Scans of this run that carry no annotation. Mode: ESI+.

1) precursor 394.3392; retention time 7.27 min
strong (>30%): 394.339
medium (5-30%): 134.068
weak (<5%): 95.053 109.071 199.126 323.243 335.171

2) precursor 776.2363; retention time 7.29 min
strong (>30%): 299.050 355.060 356.063 359.019 371.092
medium (5-30%): 167.031 223.045 225.025 281.038 284.996 297.070 300.049 341.007 357.058 360.018 361.018 372.093 373.078 429.082 430.085 445.115 773.601

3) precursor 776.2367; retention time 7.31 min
strong (>30%): 299.049 355.060 357.060 359.019
medium (5-30%): 184.052 223.046 225.025 281.036 284.994 341.008 356.061 360.022 371.093 372.092 373.083 429.082 430.081 445.111 722.627 772.607 773.576 774.570

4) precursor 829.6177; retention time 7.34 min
strong (>30%): 827.604 829.618
medium (5-30%): 319.216 531.362 657.503 826.596
weak (<5%): 655.493

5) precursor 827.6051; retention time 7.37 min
strong (>30%): 827.605
medium (5-30%): 319.213 529.350 531.362 655.494 825.590
weak (<5%): 107.055 279.218 320.220 321.230 411.217 530.356 532.361 559.354 599.510 616.492 653.477 656.493 657.514 824.564 824.607 825.683

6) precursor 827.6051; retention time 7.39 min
strong (>30%): 827.605
medium (5-30%): 529.346 531.363 655.492 825.589
weak (<5%): 165.089 195.079 229.118 319.214 320.215 491.364 530.351 532.364 653.475 656.498 657.497 715.478 747.011 807.632 824.620 825.464 825.697

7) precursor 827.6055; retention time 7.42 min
strong (>30%): 825.591 827.604
medium (5-30%): 319.215 529.348 655.491
weak (<5%): 277.207 320.215 491.370 530.351 531.367 532.368 653.478 656.493 657.492 824.607 825.488

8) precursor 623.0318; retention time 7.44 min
strong (>30%): 477.985 540.004 623.032
medium (5-30%): 289.930 331.943 351.950 393.963 413.971 415.966 455.981 457.980 475.989 541.007 558.014 621.447
weak (<5%): 269.924 287.935 290.911 353.946 373.952 395.959 559.018

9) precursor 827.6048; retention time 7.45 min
strong (>30%): 825.590 827.602
medium (5-30%): 319.210 529.350 530.352 531.361 653.473 655.488 656.498
weak (<5%): 654.472 824.566

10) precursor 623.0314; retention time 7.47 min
strong (>30%): 477.985 540.004 623.032
medium (5-30%): 289.931 331.943 351.952 393.963 413.970 415.965 455.981 457.980 475.989 541.006 558.016 621.451
weak (<5%): 125.962 287.933 291.924 329.948 333.939 353.944 395.957

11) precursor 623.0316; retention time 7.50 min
strong (>30%): 477.984 540.003 623.032
medium (5-30%): 289.928 331.943 351.953 393.964 413.970 415.966 455.982 457.977 475.990 541.008 558.015
weak (<5%): 290.915 329.946 353.946 395.960

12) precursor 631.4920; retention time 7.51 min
strong (>30%): 629.474 631.489
medium (5-30%): 319.213 355.059 433.303
weak (<5%): 317.201

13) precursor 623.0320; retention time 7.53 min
strong (>30%): 477.985 540.004 558.015 623.032
medium (5-30%): 289.931 331.943 351.950 393.963 413.970 415.968 455.982 457.977 475.988 541.007
weak (<5%): 291.926 329.947 373.956 478.985

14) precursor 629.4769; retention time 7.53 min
strong (>30%): 629.475
medium (5-30%): 317.197 627.490
weak (<5%): 105.037 123.012 223.050 226.022 284.994 299.047 313.262 318.199 319.210 355.068 356.054 359.012 373.227 374.232 600.461 626.302 626.550 626.617 627.277

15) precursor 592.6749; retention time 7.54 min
strong (>30%): 592.675
weak (<5%): 173.110 177.139 181.063 208.186 236.216 264.250 279.142 291.116 310.299 311.282 312.315 350.368 445.312 533.252 576.613 589.254 589.352 589.465 589.559 590.437 590.480

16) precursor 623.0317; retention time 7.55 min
strong (>30%): 477.985 540.003 623.031
medium (5-30%): 289.929 331.942 351.950 353.949 393.963 413.970 415.965 455.982 457.978 475.988 541.008 558.015
weak (<5%): 269.923 290.914 329.948 373.957 478.985 559.015

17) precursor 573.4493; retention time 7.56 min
strong (>30%): 317.198 573.447
medium (5-30%): 318.200 411.357 412.358 571.441
weak (<5%): 81.035 121.036 133.073 138.066 264.255 319.212 429.331 535.253 570.458 570.605 571.516

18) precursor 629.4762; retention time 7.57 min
strong (>30%): 629.476
medium (5-30%): 317.196 373.224
weak (<5%): 135.088 225.029 281.035 284.991 293.120 299.053 313.262 318.203 319.217 330.187 335.209 355.060 356.063 359.019 375.236 626.500 627.328 627.483 627.533

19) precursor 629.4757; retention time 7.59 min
strong (>30%): 629.474
medium (5-30%): 317.197
weak (<5%): 109.070 223.047 279.213 299.051 313.260 318.195 319.216 355.058 357.054 359.016 373.229 374.224 626.482 627.486

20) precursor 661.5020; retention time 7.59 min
strong (>30%): 661.501
medium (5-30%): 349.226 507.362
weak (<5%): 165.066 207.083 313.260 319.210 350.224 352.388 405.255 406.258 440.199 491.372 495.259 496.264 551.333 607.385 632.487 658.511 658.561 659.489 659.519

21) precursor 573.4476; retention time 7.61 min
strong (>30%): 317.196 573.448
medium (5-30%): 318.200 411.357
weak (<5%): 121.035 319.206 412.360 473.356 571.430 571.464

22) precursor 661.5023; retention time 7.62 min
strong (>30%): 661.502
medium (5-30%): 349.225 405.252 659.477
weak (<5%): 135.093 221.094 235.111 313.265 350.224 491.368 495.265 507.364 551.325 607.384 658.472 658.573

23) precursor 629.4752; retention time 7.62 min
strong (>30%): 629.475
medium (5-30%): 317.196 318.198 319.212 355.058 373.225 627.500
weak (<5%): 151.050 195.076 217.133 223.043 277.203 299.046 313.264 356.063 371.203 374.232 573.451 626.489 626.635

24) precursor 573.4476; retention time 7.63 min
strong (>30%): 317.197 573.448
medium (5-30%): 318.199 319.211 411.356 571.426
weak (<5%): 123.087 195.080 299.188 412.359 473.360 570.424 571.490

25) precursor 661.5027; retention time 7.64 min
strong (>30%): 661.503
medium (5-30%): 349.224 405.257 659.474
weak (<5%): 109.071 235.078 249.095 313.255 350.227 383.235 439.197 491.365 495.260 496.276 507.365 508.378 551.333 552.317 607.402 631.494 658.581 659.553

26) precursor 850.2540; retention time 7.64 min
strong (>30%): 299.049 355.060 356.061
medium (5-30%): 223.045 225.023 281.038 284.997 297.069 300.048 301.045 341.008 357.060 359.020 360.021 361.020 371.093 372.095 373.085 415.027 429.080 430.088 445.113

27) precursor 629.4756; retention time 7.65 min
strong (>30%): 629.474
medium (5-30%): 223.041 284.995 317.195 319.217 355.061 373.223 627.497
weak (<5%): 139.086 181.060 299.050 313.264 356.056 360.019 374.223 375.245 412.353 424.368 626.525

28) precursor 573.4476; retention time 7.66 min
strong (>30%): 317.197 573.448
medium (5-30%): 318.202 319.212
weak (<5%): 93.036 299.184 320.218 411.355 473.352 570.494 570.607 571.474 571.509

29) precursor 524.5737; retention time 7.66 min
strong (>30%): 268.284 296.318 524.574
medium (5-30%): 269.288 297.321 506.562 522.594
weak (<5%): 272.279 282.302 300.318 507.566 522.557

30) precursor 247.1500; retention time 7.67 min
strong (>30%): 124.057 148.061
medium (5-30%): 107.029 125.062 165.088
weak (<5%): 189.090

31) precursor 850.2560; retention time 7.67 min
strong (>30%): 299.050 355.060 356.061 359.019 371.092
medium (5-30%): 167.031 223.046 224.043 225.024 281.039 284.995 297.068 300.049 341.008 357.059 360.019 361.018 372.093 373.076 429.082 430.085 445.115

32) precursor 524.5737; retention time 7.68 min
strong (>30%): 268.285 296.318 524.574
medium (5-30%): 269.288 297.321 506.560 522.592
weak (<5%): 272.278 282.300 300.313 507.558 522.562

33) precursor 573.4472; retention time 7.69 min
strong (>30%): 317.195 319.214 571.504 573.448
medium (5-30%): 95.052 151.040 320.216 570.594 571.454

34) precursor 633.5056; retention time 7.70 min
strong (>30%): 631.491 633.506
medium (5-30%): 319.211 377.264 630.377 630.473 631.377
weak (<5%): 631.430

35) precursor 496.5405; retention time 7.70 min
strong (>30%): 268.284 494.561 496.540
medium (5-30%): 240.252 241.251 269.288 272.280 296.319 478.529 479.535
weak (<5%): 83.050 297.324

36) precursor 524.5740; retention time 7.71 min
strong (>30%): 268.285 296.317 524.573
medium (5-30%): 269.289 297.321 506.560 507.565 522.557 522.593
weak (<5%): 272.280 300.315

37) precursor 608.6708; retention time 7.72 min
strong (>30%): 608.670
medium (5-30%): 296.318 352.383 590.658
weak (<5%): 165.065 181.099 297.321 300.314 313.259 317.198 353.390 356.379 357.386 439.199 495.261 496.263 551.329 591.495 591.666 605.429 605.472 606.495

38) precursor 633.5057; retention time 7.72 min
strong (>30%): 631.491 633.505
weak (<5%): 319.214 630.376

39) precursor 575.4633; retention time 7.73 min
strong (>30%): 319.211 575.463
medium (5-30%): 317.196 320.215 572.510 573.396 573.440
weak (<5%): 296.319 324.359 446.394 516.463 572.461

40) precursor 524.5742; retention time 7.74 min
strong (>30%): 268.285 296.318 524.573
medium (5-30%): 269.288 297.321 506.560 522.557
weak (<5%): 272.279 282.302 300.312 507.564 522.592

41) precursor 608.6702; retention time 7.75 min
strong (>30%): 608.670
medium (5-30%): 296.318 352.384 590.655
weak (<5%): 165.066 169.135 183.115 251.222 297.323 300.314 313.265 353.390 356.380 439.197 495.260 496.265 551.317 591.501 591.664 592.498 605.474 606.478

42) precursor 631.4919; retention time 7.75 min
strong (>30%): 629.373 631.491
medium (5-30%): 319.213
weak (<5%): 313.260 320.216 321.228 375.246 377.259 629.510

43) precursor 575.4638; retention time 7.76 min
strong (>30%): 575.464
medium (5-30%): 319.215 320.215 572.511 573.444 573.482
weak (<5%): 81.034 125.064 209.060 296.318 317.200 321.227

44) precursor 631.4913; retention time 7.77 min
strong (>30%): 631.491
medium (5-30%): 319.212 629.373
weak (<5%): 313.261 320.218 321.229 349.225 375.240 377.264 629.512

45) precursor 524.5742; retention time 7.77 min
strong (>30%): 268.285 296.318 524.574
medium (5-30%): 269.289 297.322 506.564 522.558
weak (<5%): 254.270 270.227 272.281 282.300 283.248 300.315 507.565 522.596

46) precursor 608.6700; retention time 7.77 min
strong (>30%): 608.670
medium (5-30%): 296.318 297.322 313.260 352.382 353.389 439.200 495.263 590.660
weak (<5%): 153.101 165.067 183.116 251.223 282.304 353.257 356.379 496.263 551.332 591.495 591.661 606.513 606.663

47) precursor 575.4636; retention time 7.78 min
strong (>30%): 575.463
medium (5-30%): 109.069 319.212 320.222 572.508 573.403 573.450 573.489
weak (<5%): 95.050 123.086 263.155 263.226 296.315 321.232 562.631 573.568

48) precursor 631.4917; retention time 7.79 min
strong (>30%): 631.492
medium (5-30%): 319.213 629.372
weak (<5%): 195.077 284.998 313.259 314.269 320.215 321.226 349.222 375.242 376.247 629.471 629.518

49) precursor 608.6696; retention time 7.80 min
strong (>30%): 608.670
medium (5-30%): 296.318 352.384 353.389 439.199 495.265
weak (<5%): 109.069 165.066 169.136 183.115 251.220 279.218 297.322 313.261 356.381 440.200 496.264 590.661 591.492 591.662 605.463 606.682

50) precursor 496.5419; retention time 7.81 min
strong (>30%): 268.285 494.563 496.542
medium (5-30%): 240.251 241.254 269.287 296.317 297.321 478.532
weak (<5%): 177.065 237.091 437.195 493.219

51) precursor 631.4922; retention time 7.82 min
strong (>30%): 631.492
medium (5-30%): 319.214 375.241 629.372
weak (<5%): 313.263 320.215 321.231 349.223 377.257 474.307 530.373 586.439 629.493

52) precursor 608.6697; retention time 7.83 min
strong (>30%): 608.670
medium (5-30%): 296.318 313.261 352.385 353.387 495.260 590.658
weak (<5%): 109.070 153.102 195.077 251.227 279.215 297.323 383.129 439.198 496.267 591.493 591.663 605.467 605.512 606.522 606.663

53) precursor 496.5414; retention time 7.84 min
strong (>30%): 268.284 494.562 496.541
medium (5-30%): 240.253 241.253 269.288 296.318 478.533
weak (<5%): 181.060 209.059 244.253 270.244 270.296 272.283 283.253 297.319 300.315 336.788 347.170 479.532 494.461

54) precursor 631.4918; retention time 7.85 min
strong (>30%): 631.491
medium (5-30%): 319.212 375.241 629.376
weak (<5%): 137.068 181.066 313.264 320.216 321.223 355.057 376.246 377.258 474.311 475.312 530.369 586.444 587.436 629.505 629.552

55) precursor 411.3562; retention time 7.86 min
strong (>30%): 411.355
medium (5-30%): 81.032 97.029 105.037 109.068 119.054 123.088 131.059 135.086 149.104 157.075 159.090 161.071 163.089 163.124 175.088 179.045 181.063 223.074 275.259 276.259 409.249

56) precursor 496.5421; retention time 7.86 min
strong (>30%): 268.285 494.561 496.543
medium (5-30%): 240.251 269.289 296.317 478.528
weak (<5%): 179.047 237.090 241.255 258.263 282.301 297.318 300.316 479.529 494.430

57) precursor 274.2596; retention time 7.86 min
strong (>30%): 274.260
medium (5-30%): 88.043 102.056 254.230 256.247
weak (<5%): 106.055

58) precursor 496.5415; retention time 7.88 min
strong (>30%): 268.284 494.562 496.542
medium (5-30%): 240.251 269.289 296.318 297.323 478.526 479.537
weak (<5%): 123.086 197.057 241.257 352.383

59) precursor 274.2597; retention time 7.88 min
strong (>30%): 274.259
medium (5-30%): 88.041 106.055 230.232 254.233 256.248

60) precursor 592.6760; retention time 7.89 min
strong (>30%): 592.675
medium (5-30%): 590.480
weak (<5%): 177.068 209.058 283.254 284.317 310.301 311.287 312.315 338.330 340.344 576.603 589.424 589.481 590.559

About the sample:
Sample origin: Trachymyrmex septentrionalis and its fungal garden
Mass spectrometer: impact HD
Latitude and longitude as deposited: 34.92 N, 79.35 W
Material: fungus garden
Chamber: top
Extract: dichloromethane:methanol 2:1
Data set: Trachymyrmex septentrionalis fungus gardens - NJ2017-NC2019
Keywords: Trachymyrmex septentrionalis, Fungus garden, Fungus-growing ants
